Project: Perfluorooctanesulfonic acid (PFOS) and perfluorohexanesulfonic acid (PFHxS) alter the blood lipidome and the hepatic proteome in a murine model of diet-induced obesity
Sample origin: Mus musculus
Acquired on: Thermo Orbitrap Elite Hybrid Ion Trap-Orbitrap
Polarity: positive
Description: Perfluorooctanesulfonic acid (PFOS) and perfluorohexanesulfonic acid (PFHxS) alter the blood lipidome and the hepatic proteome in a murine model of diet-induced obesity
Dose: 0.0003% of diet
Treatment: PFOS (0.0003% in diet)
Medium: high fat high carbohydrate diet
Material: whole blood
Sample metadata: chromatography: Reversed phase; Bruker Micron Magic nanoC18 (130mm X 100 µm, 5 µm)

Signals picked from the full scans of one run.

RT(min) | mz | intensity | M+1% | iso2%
2.46 | 363.162 | 9.0e3 | - | -
2.53 | 405.976 | 3.4e3 | - | -
2.60 | 396.919 | 2.3e3 | - | -
2.60 | 369.152 | 2.1e3 | - | -
2.60 | 367.136 | 1.8e3 | - | -
2.68 | 885.178 | 4.8e3 | - | -
2.68 | 360.884 | 4.3e3 | - | -
2.68 | 880.223 | 3.1e3 | 53 | -
2.68 | 374.900 | 3.0e3 | - | -
2.68 | 392.958 | 2.7e3 | - | -
2.68 | 872.200 | 2.4e3 | 71 | -
2.68 | 394.933 | 2.3e3 | - | -
2.68 | 873.177 | 2.2e3 | - | -
2.68 | 866.243 | 2.1e3 | - | -
2.68 | 392.911 | 2.0e3 | - | -
2.75 | 386.930 | 6.4e3 | - | -
2.75 | 363.018 | 4.4e3 | - | -
2.75 | 382.904 | 3.5e3 | - | -
2.75 | 528.904 | 3.3e3 | - | -
2.75 | 456.886 | 3.1e3 | - | -
2.75 | 378.895 | 3.0e3 | - | -
2.75 | 380.917 | 3.0e3 | - | -
2.75 | 468.938 | 2.7e3 | - | -
2.75 | 350.864 | 2.7e3 | - | -
2.75 | 364.879 | 2.5e3 | - | -
2.75 | 514.888 | 2.5e3 | - | -
2.75 | 574.855 | 2.0e3 | - | -
2.75 | 606.881 | 2.0e3 | - | -
2.75 | 556.936 | 1.9e3 | - | -
2.75 | 415.272 | 1.7e3 | - | -
2.75 | 363.111 | 1.7e3 | - | -
2.75 | 534.863 | 1.5e3 | - | -
2.83 | 362.930 | 1.2e4 | 17 | 21
2.83 | 425.287 | 8.7e3 | 24 | -
2.83 | 352.872 | 5.0e3 | - | -
2.83 | 376.899 | 5.0e3 | - | -
2.83 | 368.888 | 4.3e3 | - | -
2.83 | 442.871 | 3.8e3 | - | -
2.83 | 428.855 | 3.7e3 | - | -
2.83 | 454.923 | 3.4e3 | - | -
